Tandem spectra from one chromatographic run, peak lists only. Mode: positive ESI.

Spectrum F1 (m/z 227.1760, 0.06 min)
65.8818	2
70.9994	2
89.1197	1
95.0853	2
98.0948	2
100.1116	62
106.0234	2
106.9401	2
117.1378	2
125.0590	2
143.0852	2
164.9597	2
181.0848	2
199.0741	5
209.0567	2
209.1641	39
227.1749	100

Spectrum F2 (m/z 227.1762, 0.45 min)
67.9689	2
83.0853	2
100.1116	58
100.9676	2
109.1003	2
135.1152	2
157.1001	2
167.0692	3
171.9262	2
185.0948	2
199.0741	5
209.1642	36
227.1749	100

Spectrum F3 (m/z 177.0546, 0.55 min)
60.0209	2
80.9141	3
131.0857	4
135.0807	4
149.0235	4
149.0599	8
159.0440	5
159.0805	4
177.0546	100

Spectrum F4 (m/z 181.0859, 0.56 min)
55.0568	5
96.0727	5
98.9928	5
121.0645	5
121.9060	5
123.0223	5
124.8894	5
135.0299	5
135.0805	8
181.0840	100

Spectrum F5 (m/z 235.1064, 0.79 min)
95.0853	1
101.0422	1
111.0530	18
111.9167	1
113.9630	5
123.0797	1
127.8949	1
131.9737	7
133.1015	1
137.0956	1
140.1869	1
147.0795	1
147.1163	1
151.0384	49
165.0896	1
172.9774	1
175.0750	2
175.1113	2
175.1482	2
175.7955	1
189.0903	2
189.1276	2
189.1630	2
191.1964	1
193.0859	1
193.1215	2
205.8675	1
207.0807	1
207.1014	2
216.0448	1
217.0493	1
217.0850	3
217.1203	3
217.1581	2
221.1707	1
235.1055	100

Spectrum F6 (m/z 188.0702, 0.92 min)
60.0544	1
66.9170	1
81.0332	1
84.0436	1
96.0190	1
105.9140	1
137.0816	1
139.9462	1
140.0616	2
160.0753	2
165.0129	1
167.9163	1
168.0559	3
170.0806	1
188.0702	100

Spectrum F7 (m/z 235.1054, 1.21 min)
60.9972	1
82.0947	1
87.1109	1
88.0424	1
109.0945	1
111.0532	17
137.0593	1
151.0386	45
163.0379	1
175.0741	2
175.1107	1
175.1471	2
177.0904	1
177.1264	1
178.0619	1
179.0329	1
179.1064	1
186.1349	1
189.0533	1
189.0897	2
189.1265	2
189.1629	1
193.0843	1
193.1214	1
199.1462	1
207.0644	1
207.1005	2
209.0096	1
217.0118	2
217.0470	2
217.0839	1
217.0997	1
217.1190	2
217.1580	2
223.8584	1
235.1066	100

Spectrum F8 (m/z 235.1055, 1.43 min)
60.0560	1
65.9786	1
67.0096	1
67.0760	1
96.1010	1
111.0531	15
123.0787	1
133.0652	1
137.0587	1
151.0384	45
151.0743	1
154.8090	1
161.0590	1
161.0960	1
165.0904	2
175.0745	2
175.1111	2
179.0340	1
179.1065	1
189.0542	2
189.0905	2
189.1271	1
189.1636	2
193.0846	1
207.0652	1
207.1006	2
217.0128	4
217.0486	1
217.0847	2
217.1007	1
217.1216	2
217.1570	3
218.0439	2
235.1060	100

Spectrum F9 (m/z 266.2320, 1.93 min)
51.0250	6
51.9147	6
61.9921	7
87.0146	7
97.8660	7
102.1277	12
124.0051	7
127.0701	8
145.8135	6
192.0651	8
206.1168	8
220.0975	19
220.1342	8
223.7959	7
230.0824	12
230.2128	6
234.1126	17
242.9935	31
248.0563	18
248.0911	60
248.1269	100
248.1655	19
261.0061	13

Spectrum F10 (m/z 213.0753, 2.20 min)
93.0691	3
95.0853	3
99.0433	5
107.0486	3
109.0639	6
111.0433	6
111.0796	4
121.0643	16
123.0796	4
125.0589	6
135.0430	5
135.0799	3
135.0904	4
139.0381	3
139.0747	12
149.0592	17
151.0747	11
153.0541	31
153.0895	3
153.1009	3
157.0630	3
157.1006	4
167.0697	100
167.1174	3
171.0641	2
177.0542	10
177.0900	3
177.1021	11
181.0483	4
185.0585	4
185.0798	6
185.0948	5
195.0645	51
195.0991	5
195.1131	13
213.0729	62

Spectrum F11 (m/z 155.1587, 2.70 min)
91.0537	17
92.0599	29
93.0661	2
95.0486	1
109.0642	2
121.0975	78
137.0592	1
155.1585	100

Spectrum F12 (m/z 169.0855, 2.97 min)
79.0546	1
81.0694	9
95.0485	2
95.0850	7
97.0647	1
98.0597	1
99.0435	3
99.0799	8
105.0691	3
107.0851	3
109.0278	5
109.0643	43
111.0435	5
113.0597	1
115.0500	1
123.0438	2
123.0799	23
125.0592	2
126.0310	2
127.0385	2
127.0748	17
133.0642	2
137.0589	2
141.0542	19
141.0905	20
151.0387	2
151.0748	28
151.1120	1
154.0253	2
169.0874	100

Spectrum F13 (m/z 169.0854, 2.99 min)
79.0541	1
81.0694	10
83.0488	1
85.0284	1
95.0488	2
95.0850	8
97.0646	1
99.0436	4
99.0799	11
105.0691	3
107.0853	2
109.0278	4
109.0643	44
111.0435	5
113.0593	1
123.0439	2
123.0799	24
125.0595	2
126.0307	1
127.0384	1
127.0748	15
133.0645	2
137.0598	2
141.0542	17
141.0905	41
151.0392	2
151.0748	25
154.0256	2
169.0872	100

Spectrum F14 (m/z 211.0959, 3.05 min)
95.0488	4
97.0646	4
99.0437	6
105.0695	3
107.0851	3
109.0642	9
111.0440	5
119.0852	5
123.0799	11
125.0590	4
133.0647	5
137.0596	8
137.0960	6
147.0800	19
147.1168	3
149.0948	3
151.0391	5
151.0750	46
151.1110	4
153.0542	8
165.0547	9
165.0905	63
165.1266	4
167.0693	4
169.0489	4
169.0855	14
175.0748	12
175.1108	3
179.0688	6
183.0659	5
183.1013	7
183.1142	3
193.0501	7
193.0853	100
193.1194	7
193.1694	4

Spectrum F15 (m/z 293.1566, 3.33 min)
105.0330	3
127.1305	1
153.1096	2
171.1202	84
172.1236	4
275.1463	5
293.1567	100

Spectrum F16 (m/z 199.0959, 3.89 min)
91.0536	8
92.0571	6
93.0694	3
95.0480	2
95.0844	2
97.0643	8
99.0438	3
107.0850	3
111.0799	28
113.0586	2
121.0641	4
125.0590	6
125.0959	3
135.0797	8
135.1162	7
139.0384	2
139.0748	81
143.0698	2
143.0846	3
153.0543	2
153.0904	19
157.0852	3
163.0745	6
163.1116	2
167.0696	16
169.0649	2
171.0443	2
171.0796	5
171.1159	4
179.0498	2
181.0853	17
181.1227	4
182.1050	2
187.0535	6
193.0645	9
199.0973	100

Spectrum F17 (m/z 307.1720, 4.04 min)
85.0835	1
105.0331	1
153.1097	1
185.1359	100
186.1392	7
275.1461	1
307.1725	81

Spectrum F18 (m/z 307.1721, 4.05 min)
85.0835	1
105.0330	1
153.1098	1
185.1358	100
186.1392	8
275.1462	1
307.1724	78

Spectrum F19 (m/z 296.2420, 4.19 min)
99.0431	33
109.0646	19
153.9152	17
168.1385	21
192.1082	17
233.1496	19
234.1544	100
236.0942	45
246.9135	22
250.1117	59
250.1429	27
259.8725	19
260.1277	21
264.0912	35
264.1943	19
268.0953	20
278.1025	71
278.1387	71
278.1752	34
278.2090	38

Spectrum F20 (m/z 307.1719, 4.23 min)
85.0835	1
105.0330	1
153.1098	1
185.1359	100
186.1393	7
275.1464	1
307.1729	83

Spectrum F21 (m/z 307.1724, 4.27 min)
85.0834	1
105.0330	1
153.1097	1
185.1358	100
249.1090	1
275.1461	2
289.1039	1
289.1433	2
307.1740	92

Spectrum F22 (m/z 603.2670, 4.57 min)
68.8848	1
72.8970	1
227.0586	2
245.0684	23
263.0792	61
268.0844	3
281.0894	3
397.1534	1
415.1623	100
433.1756	4

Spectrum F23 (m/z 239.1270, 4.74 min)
93.0691	3
99.0434	5
101.0228	4
109.0642	5
111.0437	5
119.0851	4
121.1006	9
123.0800	7
125.0592	6
133.1006	5
135.0795	3
137.0591	7
137.0952	4
147.0805	3
147.1160	6
151.0744	5
157.0998	4
161.0952	7
165.0905	7
165.1263	4
175.0741	4
175.1110	17
179.0700	9
179.1059	19
181.0851	6
185.0956	4
193.0855	11
193.1215	32
203.1060	18
207.0644	4
207.0999	4
211.1317	5
221.0824	7
221.1161	42
221.1500	7
239.1251	100

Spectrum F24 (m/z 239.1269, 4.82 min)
89.0591	6
97.0643	5
99.0434	6
109.0642	8
111.0438	7
119.0852	5
121.0641	5
121.1008	8
123.0798	7
125.0592	7
133.1004	9
135.0802	6
137.0594	8
147.0797	5
149.0961	5
151.0748	10
151.1114	6
157.1004	6
161.0954	10
163.0750	6
165.0902	13
175.0749	7
175.1113	18
179.0694	13
179.1060	22
181.0849	10
193.0857	13
193.1216	36
203.1061	22
207.1000	8
211.0758	6
211.1112	6
221.0805	9
221.1162	58
221.1511	14
239.1243	100

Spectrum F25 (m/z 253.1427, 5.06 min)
89.0590	5
123.0797	5
133.1003	6
137.0595	4
137.0958	5
139.0751	4
147.1162	4
149.0957	5
151.0750	6
155.0699	4
161.0955	5
165.0895	6
167.0695	5
175.0746	5
175.1111	9
177.0904	6
179.1059	5
181.0494	4
189.0909	6
189.1269	8
193.0847	16
193.1213	13
195.1016	9
207.1010	12
207.1370	19
209.0591	4
217.0860	4
217.1214	16
221.0785	7
225.0539	4
225.0907	7
225.1269	5
235.0953	13
235.1313	43
235.1686	5
253.1407	100

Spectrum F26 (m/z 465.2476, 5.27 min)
303.0488	13
465.2485	100

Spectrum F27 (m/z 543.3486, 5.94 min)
50.9893	2
57.0221	2
75.8867	2
80.8850	2
103.9915	2
165.0885	3
177.0884	2
191.1024	2
215.1259	2
229.1393	4
269.0985	2
312.9973	2
318.1211	2
337.1837	4
398.1971	3
413.2180	2
462.2686	7
467.3253	5
479.2947	42
499.3550	4
511.3221	100
543.3432	64

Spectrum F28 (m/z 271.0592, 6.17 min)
211.1109	1
225.1276	1
243.0999	1
243.1369	1
253.0849	1
253.1231	1
271.0593	100

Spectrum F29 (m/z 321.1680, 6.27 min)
203.0333	7
221.0438	23
233.1508	1
261.0538	76
265.0851	5
275.1635	1
285.1486	1
289.0482	2
303.1573	2
303.1935	1
321.1661	100

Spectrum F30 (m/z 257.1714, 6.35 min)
81.0700	1
95.0854	1
113.0593	1
157.1006	1
159.0801	1
169.1004	1
171.1167	1
187.0749	1
197.0954	1
197.1320	1
201.0912	1
211.0743	1
211.1114	1
211.1482	1
213.1266	1
215.0695	1
215.1063	2
215.1428	1
229.0840	1
229.1190	2
229.1584	1
239.0714	1
239.1072	2
239.1429	1
239.1796	1
257.1720	100

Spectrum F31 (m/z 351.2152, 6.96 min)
95.0850	2
109.1006	2
115.0748	2
123.0798	4
135.0800	5
147.1167	2
149.0954	3
151.1117	2
163.1110	4
175.1109	4
189.1267	12
191.1421	4
205.1211	3
207.0984	2
209.1163	7
219.1362	3
223.1319	25
227.1781	2
231.1372	4
235.1309	2
241.1943	7
243.1748	2
251.1794	2
259.2047	6
269.1890	21
277.2151	3
287.1995	92
291.1559	3
293.1720	2
297.1815	2
305.1733	2
305.2098	47
315.1941	5
319.1507	3
333.2035	7
351.2121	100

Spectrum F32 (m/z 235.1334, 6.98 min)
111.0531	1
133.1008	1
147.1165	1
149.0229	1
151.0385	1
159.1160	1
161.0957	1
175.0746	1
175.1113	1
175.1477	1
177.1266	1
189.1273	1
189.1628	1
193.1219	1
199.1479	1
217.0850	1
217.1218	2
217.1581	2
235.1319	100

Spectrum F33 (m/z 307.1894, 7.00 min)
95.0486	1
109.1007	1
123.0798	1
133.1005	1
135.0797	1
135.1161	1
137.0954	1
139.0385	24
147.1161	1
149.0949	2
151.0744	1
163.1110	1
171.0647	2
183.0645	16
185.1352	2
193.1213	3
205.1216	2
207.0995	1
219.1365	1
229.1578	1
233.1528	1
243.1365	1
243.1724	2
247.1312	2
247.1681	2
249.1460	2
261.1466	3
261.1843	3
263.1613	1
271.1685	3
275.1253	2
279.0994	1
289.1430	3
289.1788	11
289.2143	1
307.1872	100

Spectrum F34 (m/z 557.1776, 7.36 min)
229.1416	5
279.0919	100

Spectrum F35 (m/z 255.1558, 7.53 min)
95.0853	1
107.0852	1
121.1004	1
181.0640	1
185.0954	1
195.0790	1
195.1009	1
195.1163	1
199.1110	1
209.1320	1
209.1509	1
213.0902	1
213.1264	1
219.1369	1
223.0737	1
225.0895	1
227.1065	1
227.1417	1
236.0242	1
237.0923	1
237.1267	1
237.1478	1
237.1831	1
255.1559	100

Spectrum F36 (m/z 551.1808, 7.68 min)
65.9579	18
70.0635	17
73.8802	17
75.9184	18
76.8996	18
79.9380	18
98.1377	19
128.1396	18
146.0921	19
287.0822	100
308.2178	18
321.1658	30
379.1680	19
512.3423	19

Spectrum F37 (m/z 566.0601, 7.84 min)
502.0468	5
520.0540	100
548.0490	29
566.0591	39

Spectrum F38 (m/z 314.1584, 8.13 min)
81.0700	36
158.1891	30
180.1133	100
219.1380	66
254.1625	29
296.0646	59
296.1674	45

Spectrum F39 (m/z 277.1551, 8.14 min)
81.0693	1
95.0850	1
107.0848	2
109.1006	1
121.1007	2
135.1162	2
147.1169	1
149.0227	26
149.1317	2
161.0582	1
161.1316	1
175.0746	5
203.0674	3
217.1222	1
217.1579	1
219.1120	100
231.1380	1
231.1744	1
241.1568	1
241.1939	1
259.1310	2
259.1678	4
259.2046	2

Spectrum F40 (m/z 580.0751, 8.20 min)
63.9481	4
69.0057	4
85.0593	4
93.0696	4
112.8883	4
137.9423	5
184.0734	11
207.1007	4
208.7522	4
237.1093	7
272.1641	4
273.2807	5
273.9470	4
293.1351	7
315.2200	4
364.1810	4
368.2157	5
502.0426	11
520.0537	100
562.0685	21
565.0585	5
580.0773	34

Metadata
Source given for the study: environmental samples
MS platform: LTQ Orbitrap Elite
Study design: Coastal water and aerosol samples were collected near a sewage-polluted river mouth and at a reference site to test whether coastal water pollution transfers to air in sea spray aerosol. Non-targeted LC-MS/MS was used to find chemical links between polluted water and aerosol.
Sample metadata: material: sea spray aerosol on filter
Dataset: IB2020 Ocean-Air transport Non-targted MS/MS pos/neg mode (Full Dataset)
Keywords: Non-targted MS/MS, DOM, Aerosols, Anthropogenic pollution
